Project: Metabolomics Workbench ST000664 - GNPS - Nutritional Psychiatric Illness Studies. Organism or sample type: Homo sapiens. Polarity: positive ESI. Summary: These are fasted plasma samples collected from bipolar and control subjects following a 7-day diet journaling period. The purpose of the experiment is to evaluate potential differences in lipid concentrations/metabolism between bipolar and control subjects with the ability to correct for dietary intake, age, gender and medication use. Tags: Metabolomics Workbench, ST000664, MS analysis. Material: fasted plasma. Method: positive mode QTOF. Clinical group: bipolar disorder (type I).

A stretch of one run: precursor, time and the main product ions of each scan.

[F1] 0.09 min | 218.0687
M/Z:
71.9507; 98.9714; 129.0485; 139.9967; 158.0047; 158.9887; 159.0289; 176.0179; 183.0909; 200.0159; 201.1043
relative abundance:
6; 100; 6; 12; 65; 11; 4; 6; 5; 6; 11

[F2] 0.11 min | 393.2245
M/Z:
59.0619; 113.1347; 128.9532; 148.8920; 149.0229; 167.0345; 195.0381; 216.9492; 228.9750; 232.9741; 270.9542; 271.9393; 272.9038; 272.9424; 272.9566; 286.9840; 290.8567; 314.8615; 321.9025; 332.8699; 332.9244; 333.0051; 351.1781; 358.2885; 374.9423; 376.2488; 376.2713; 393.2213
relative abundance:
8; 8; 16; 7; 100; 14; 25; 20; 12; 18; 12; 33; 8; 13; 15; 19; 10; 9; 12; 14; 11; 18; 7; 13; 15; 12; 12; 69

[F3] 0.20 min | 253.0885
M/Z:
59.0601; 116.9626; 134.9723; 195.0266
relative abundance:
34; 61; 5; 100

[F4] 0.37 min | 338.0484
M/Z:
71.0352; 88.0604; 177.0350; 179.0320; 219.0811; 220.0894; 221.0971; 265.0849; 266.0927; 285.0341; 293.0781
relative abundance:
8; 7; 33; 34; 5; 6; 14; 100; 51; 5; 62

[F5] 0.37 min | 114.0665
M/Z:
96.9184
relative abundance:
100

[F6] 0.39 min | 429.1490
M/Z:
112.8958; 114.8928; 116.8923; 136.9399; 150.0369; 159.0679; 166.9507; 194.0368; 218.9405; 248.7850; 264.7538; 270.8264; 270.9496; 272.8245; 280.1197; 292.8758; 294.8714; 296.8800; 320.7141; 330.7839; 330.9454; 330.9586; 346.9276; 354.9769; 369.0007; 390.9820; 392.9699; 429.1505
relative abundance:
17; 25; 4; 5; 4; 2; 7; 23; 2; 3; 2; 15; 3; 10; 14; 3; 8; 2; 2; 2; 4; 4; 2; 5; 18; 3; 2; 100

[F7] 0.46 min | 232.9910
M/Z:
69.0466; 150.9778; 151.1223; 172.9053; 198.1483
relative abundance:
25; 57; 100; 36; 15

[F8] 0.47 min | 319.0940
M/Z:
94.9303; 136.9391; 138.9373; 176.8749; 218.9420; 220.9413; 236.9161; 274.9100; 319.0930
relative abundance:
6; 32; 70; 4; 13; 34; 12; 9; 100

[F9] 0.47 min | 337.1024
M/Z:
94.9293; 96.9288; 104.9929; 112.8964; 114.8911; 136.9409; 138.9378; 156.9325; 172.9155; 176.8764; 178.8666; 178.8883; 236.9122; 238.1111; 238.9103; 239.1023; 254.8580; 254.9696; 255.0624; 270.9467; 277.0721; 278.9488; 278.9653; 279.0926; 292.8796; 301.0378; 301.0500; 319.1477
relative abundance:
27; 50; 16; 40; 9; 14; 100; 5; 16; 84; 27; 16; 99; 28; 55; 12; 19; 95; 45; 26; 67; 7; 7; 7; 51; 7; 14; 11

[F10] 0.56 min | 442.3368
M/Z:
59.0514; 117.0896; 175.1322; 233.1714; 233.1790; 291.2243; 405.9362; 405.9665; 425.3077; 442.3418
relative abundance:
14; 15; 22; 6; 7; 5; 8; 11; 100; 79

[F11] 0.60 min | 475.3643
M/Z:
59.0623; 60.0653; 100.1123; 376.2583; 475.3626
relative abundance:
26; 5; 6; 84; 100

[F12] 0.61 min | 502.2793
M/Z:
88.0767; 119.0847; 135.0808; 281.1381; 308.1789; 415.2097; 485.3560; 500.6753; 502.2790
relative abundance:
23; 11; 2; 2; 1; 20; 1; 1; 100

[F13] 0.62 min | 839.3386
M/Z:
425.1350; 453.1668; 839.3387
relative abundance:
31; 100; 12

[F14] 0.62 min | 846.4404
M/Z:
119.0857; 281.1378; 415.2107; 432.2376; 846.4410
relative abundance:
12; 7; 100; 43; 17

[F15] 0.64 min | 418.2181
M/Z:
69.0370; 119.0851; 120.0877; 121.0911; 122.0978; 133.0655; 135.0798; 136.0837; 197.0334; 256.9706; 281.1429; 383.2292; 383.2888; 383.3188; 400.2001; 401.1762; 401.2074; 401.3451; 418.2217
relative abundance:
3; 66; 42; 10; 4; 3; 4; 5; 4; 8; 7; 7; 8; 8; 7; 4; 17; 4; 100

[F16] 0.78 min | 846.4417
M/Z:
119.0859; 281.1385; 415.2106; 432.2372; 846.4378
relative abundance:
10; 6; 100; 30; 11

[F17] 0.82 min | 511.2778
M/Z:
96.9207; 97.0786; 195.0468; 214.9582; 331.1330; 332.1290; 378.0952; 390.9737; 391.0024; 395.1067; 396.0935; 396.1181; 408.9874; 434.1648; 437.1760; 437.2037; 451.0033; 452.1637; 453.1661; 476.3540; 494.2091
relative abundance:
7; 25; 7; 5; 5; 8; 5; 76; 9; 12; 6; 5; 5; 7; 15; 19; 6; 30; 100; 8; 41

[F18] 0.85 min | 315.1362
M/Z:
59.0607; 71.0844; 96.0891; 98.9841; 136.1207; 159.0054; 194.9679; 196.9237; 232.9921; 242.1873; 243.1304; 254.9726; 280.2362; 297.1133; 298.2053; 298.2516; 315.1356
relative abundance:
1; 1; 2; 3; 2; 4; 4; 2; 12; 6; 2; 8; 13; 4; 3; 6; 100

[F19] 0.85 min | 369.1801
M/Z:
83.0499; 175.0153; 257.0510; 257.0636; 279.0055; 309.1295; 309.1729; 313.1238; 352.2966
relative abundance:
17; 9; 5; 22; 4; 4; 6; 100; 5

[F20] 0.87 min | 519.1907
M/Z:
437.1970; 459.1739; 519.1838
relative abundance:
100; 22; 22

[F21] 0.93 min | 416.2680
M/Z:
119.0856; 120.0888; 135.0803; 136.0844; 151.0968; 227.0479; 287.0679; 319.2827; 336.3125; 343.1306; 399.1945
relative abundance:
100; 56; 15; 7; 5; 5; 11; 27; 9; 50; 60

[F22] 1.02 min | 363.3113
M/Z:
115.1211; 167.0379; 195.0363; 198.9797; 218.1980; 223.0951; 239.0853; 242.0213; 242.9863; 254.2208; 258.0268; 259.0444; 260.9833; 276.9336; 285.9923; 300.0188; 302.0228; 302.0350; 303.0086; 328.2560; 346.0184; 346.2617; 346.2794
relative abundance:
4; 5; 5; 9; 5; 12; 19; 17; 17; 8; 8; 7; 9; 5; 6; 4; 29; 6; 4; 100; 80; 5; 10

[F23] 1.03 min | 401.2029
M/Z:
59.0628; 196.9433; 214.9559; 259.0739; 285.1921; 296.9570; 340.9654; 341.2026; 349.2924; 383.9742; 384.3090; 401.1972
relative abundance:
33; 1; 3; 3; 5; 33; 4; 9; 7; 6; 6; 100

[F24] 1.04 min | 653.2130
M/Z:
59.0617; 221.1299; 539.4205; 556.4440; 593.3323; 618.3915; 636.4222; 653.2066
relative abundance:
8; 5; 46; 100; 6; 6; 23; 42

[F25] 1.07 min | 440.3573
M/Z:
57.0713; 59.0540; 83.0848; 89.0620; 133.0855; 141.1680; 149.0235; 177.1156; 199.0064; 214.9538; 259.2443; 271.1472; 283.1792; 289.1683; 339.2086; 405.1875; 421.9888; 423.2291; 423.3291; 423.3598; 424.0454
relative abundance:
10; 4; 6; 16; 15; 5; 5; 6; 7; 5; 6; 6; 39; 7; 6; 7; 9; 9; 100; 5; 5

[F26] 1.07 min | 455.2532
M/Z:
59.0628; 455.2523
relative abundance:
42; 100

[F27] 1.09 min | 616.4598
M/Z:
89.0625; 104.1044; 117.0921; 133.0854; 141.1604; 177.1125; 221.1331; 229.2086; 309.1753; 317.1690; 317.1775; 453.1956; 459.2533; 459.2702; 459.2890; 497.2083; 500.2247; 519.3860; 555.4274; 556.2454; 557.1546; 580.2642; 599.4307; 599.4759; 616.4597
relative abundance:
3; 2; 1; 5; 1; 2; 1; 1; 1; 1; 2; 1; 1; 1; 6; 1; 2; 1; 1; 3; 4; 1; 11; 1; 100

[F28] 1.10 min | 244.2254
M/Z:
57.0714; 62.0623; 82.9968; 83.0068; 101.0092; 101.9510; 111.0095; 121.0992; 124.0247; 141.0867; 143.0175; 143.0555; 144.8150; 161.0244; 161.0660; 183.1779; 184.0394; 184.0788; 191.1820; 203.0760; 203.1171; 208.1726; 209.1557; 226.1771; 227.1587; 227.1972; 227.2109; 244.2253
relative abundance:
5; 25; 24; 8; 42; 7; 9; 6; 36; 20; 16; 45; 7; 9; 24; 6; 13; 24; 8; 21; 10; 6; 8; 8; 8; 24; 6; 100

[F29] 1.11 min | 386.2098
M/Z:
57.0727; 145.1039; 159.0792; 215.1449; 266.1494; 289.2747; 313.1211; 327.0706; 369.1249; 369.1823; 369.2271
relative abundance:
5; 5; 14; 38; 4; 11; 100; 6; 4; 33; 9

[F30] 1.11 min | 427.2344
M/Z:
59.0633; 100.1118; 232.9908; 344.9830; 368.0055; 391.3141; 410.3201; 427.2378
relative abundance:
37; 2; 9; 7; 5; 6; 9; 100

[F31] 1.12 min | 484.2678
M/Z:
71.0850; 88.0762; 89.0613; 119.0845; 129.0512; 133.0858; 177.1126; 185.1910; 263.1273; 273.2445; 327.2039; 397.1981; 403.3475; 403.3778; 413.3409; 424.1422; 431.3466; 431.3692; 442.1531; 449.3629; 467.3537; 467.3741; 484.2673
relative abundance:
5; 21; 10; 7; 5; 24; 5; 5; 55; 14; 33; 98; 6; 19; 13; 4; 32; 9; 5; 28; 66; 40; 100

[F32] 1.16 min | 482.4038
M/Z:
89.0618; 124.9999; 133.0860; 177.1112; 177.1207; 184.0737; 197.1385; 223.0604; 227.1992; 279.2260; 279.2448; 281.0577; 283.1757; 335.0677; 401.3263; 401.3500; 402.2585; 411.3175; 429.3292; 447.2965; 447.3429; 447.3698; 464.3534; 465.2251; 465.3363; 465.3643; 465.3892; 482.4041
relative abundance:
14; 11; 15; 12; 4; 100; 6; 5; 11; 7; 8; 5; 57; 7; 6; 15; 8; 12; 27; 9; 29; 13; 4; 7; 4; 27; 17; 97

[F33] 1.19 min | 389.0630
M/Z:
116.9683; 134.9784; 195.0359; 371.0564; 389.0588
relative abundance:
26; 4; 100; 21; 8

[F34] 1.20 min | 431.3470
M/Z:
59.0631; 116.9679; 134.9805; 195.0363; 237.0815; 334.3080; 371.0626; 387.2508; 414.2899; 431.3440
relative abundance:
63; 16; 3; 62; 70; 3; 11; 7; 5; 100

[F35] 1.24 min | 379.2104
M/Z:
73.0714; 100.1155; 119.0804; 149.0231; 154.9278; 154.9374; 172.9474; 214.9523; 217.0257; 232.9626; 249.0669; 256.9613; 256.9767; 256.9883; 258.9574; 258.9707; 258.9942; 261.1473; 276.9604; 280.0942; 296.9597; 297.1951; 318.9794; 319.0096
relative abundance:
5; 6; 8; 28; 6; 7; 6; 100; 20; 22; 8; 41; 6; 24; 12; 26; 6; 26; 9; 12; 12; 9; 13; 6

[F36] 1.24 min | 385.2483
M/Z:
59.0620; 265.1400; 265.1573; 311.3141; 325.0016; 340.3334; 368.3836; 368.4061; 385.2484
relative abundance:
48; 12; 3; 10; 24; 21; 5; 14; 100

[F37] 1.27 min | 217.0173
M/Z:
54.9924; 98.9748; 111.0417; 118.0896; 157.0178; 157.0384; 158.0097; 158.0165; 164.0813; 217.0170
relative abundance:
1; 12; 2; 3; 4; 1; 5; 8; 1; 100

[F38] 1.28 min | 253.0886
M/Z:
59.0627; 116.9682; 134.9805; 195.0359; 253.0914
relative abundance:
36; 74; 6; 100; 10

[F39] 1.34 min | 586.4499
M/Z:
89.0620; 133.0858; 177.1082; 221.1418; 243.2307; 287.2641; 300.1367; 371.2261; 415.2577; 419.3573; 504.2961; 527.2180; 527.2569; 551.5173; 569.4080; 569.4308; 586.4494
relative abundance:
3; 6; 2; 2; 3; 1; 1; 1; 16; 1; 1; 1; 2; 1; 4; 13; 100

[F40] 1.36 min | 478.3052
M/Z:
306.2762; 337.2730; 460.2813
relative abundance:
4; 100; 14

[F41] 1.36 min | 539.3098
M/Z:
86.0901; 98.9874; 104.1074; 124.9985; 162.9491; 184.0734; 312.9238; 319.1880; 319.2003; 337.2022; 337.2690; 371.0543; 439.1844; 455.1810; 455.2165; 486.4161; 499.2318; 502.3179; 502.3339; 504.4135; 509.7733; 521.4312; 539.3121
relative abundance:
3; 2; 13; 5; 5; 19; 6; 5; 7; 2; 13; 7; 5; 12; 3; 3; 6; 3; 8; 10; 9; 4; 100

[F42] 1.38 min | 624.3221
M/Z:
104.1061; 367.1944; 372.0639; 461.2061; 483.2516; 503.1877; 542.3220; 562.2214; 562.2979; 564.2219; 564.2426; 564.2784; 564.3050; 564.3225; 566.3145
relative abundance:
6; 7; 4; 25; 41; 75; 100; 5; 5; 5; 21; 7; 5; 6; 5

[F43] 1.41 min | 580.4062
M/Z:
184.0730; 185.0770; 504.3343; 521.3405; 522.3448; 550.3015
relative abundance:
9; 4; 4; 15; 100; 9

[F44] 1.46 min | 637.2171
M/Z:
59.0626; 89.0580; 121.0632; 133.0862; 177.1103; 178.1172; 247.2047; 248.2093; 291.2275; 292.2339; 442.9962; 443.2458; 456.1869; 457.3477; 458.3500; 494.3026; 520.3477; 540.3192; 575.2026; 595.3815; 619.4266; 619.4426; 620.3176; 620.4316; 620.4742; 635.1860; 635.4167; 637.2205
relative abundance:
12; 1; 1; 1; 1; 1; 1; 1; 1; 1; 1; 1; 1; 2; 1; 1; 2; 1; 1; 2; 1; 2; 1; 12; 1; 2; 1; 100

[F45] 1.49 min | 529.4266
M/Z:
59.0639; 89.0611; 93.0732; 173.0189; 217.0186; 221.1393; 335.1205; 335.1326; 335.2161; 357.3004; 387.2822; 388.2891; 389.2010; 403.2472; 409.1611; 409.1871; 425.1893; 427.1808; 427.2037; 443.1896; 447.1649; 469.2362; 469.2518; 471.2257; 494.4253; 511.3087; 529.4231
relative abundance:
14; 5; 5; 4; 12; 4; 8; 5; 42; 5; 6; 88; 5; 10; 9; 24; 10; 4; 10; 9; 5; 4; 4; 10; 7; 41; 100

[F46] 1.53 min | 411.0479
M/Z:
217.0173; 394.3323; 411.0463
relative abundance:
100; 4; 18

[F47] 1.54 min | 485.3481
M/Z:
59.0624; 89.0642; 133.0853; 149.1031; 195.0393; 232.9921; 247.1962; 247.2090; 285.1986; 291.2305; 359.2063; 365.1548; 425.1530; 432.3451; 450.3608; 467.4130; 468.3823; 485.3455
relative abundance:
3; 6; 6; 4; 8; 3; 3; 3; 5; 19; 20; 10; 54; 6; 6; 2; 4; 100

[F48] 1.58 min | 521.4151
M/Z:
86.0973; 104.1089; 105.1104; 116.9695; 124.9991; 134.9788; 184.0725; 185.0766; 195.0352; 327.2478; 337.2883; 338.2815; 417.2006; 462.2561; 462.2743; 503.3232; 503.3449
relative abundance:
6; 17; 10; 15; 6; 9; 80; 21; 100; 7; 5; 5; 5; 6; 7; 17; 14

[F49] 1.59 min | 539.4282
M/Z:
195.0390; 279.2239; 343.2605; 391.1550; 392.3652; 486.3860; 503.4157; 504.4097; 521.3909; 521.4197; 539.4207
relative abundance:
14; 6; 6; 10; 7; 11; 6; 34; 15; 100; 92

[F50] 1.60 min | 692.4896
M/Z:
133.0842; 184.0739; 305.2431; 480.3303; 496.3394; 497.3438; 498.3457; 518.3265; 589.1646; 632.2592; 675.4711; 692.4939
relative abundance:
2; 5; 3; 2; 6; 19; 53; 7; 3; 5; 11; 100

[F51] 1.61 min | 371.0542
M/Z:
58.0754; 59.0641; 116.9696; 121.0634; 122.0706; 133.0866; 153.1449; 165.0908; 166.0915; 184.8548; 195.0385; 227.1186; 227.1270; 228.1334; 232.9833; 268.2642; 293.0104; 311.0064; 311.1977; 328.9972; 329.0164
relative abundance:
6; 14; 60; 19; 16; 6; 9; 18; 10; 10; 100; 5; 38; 51; 8; 47; 9; 17; 10; 15; 31
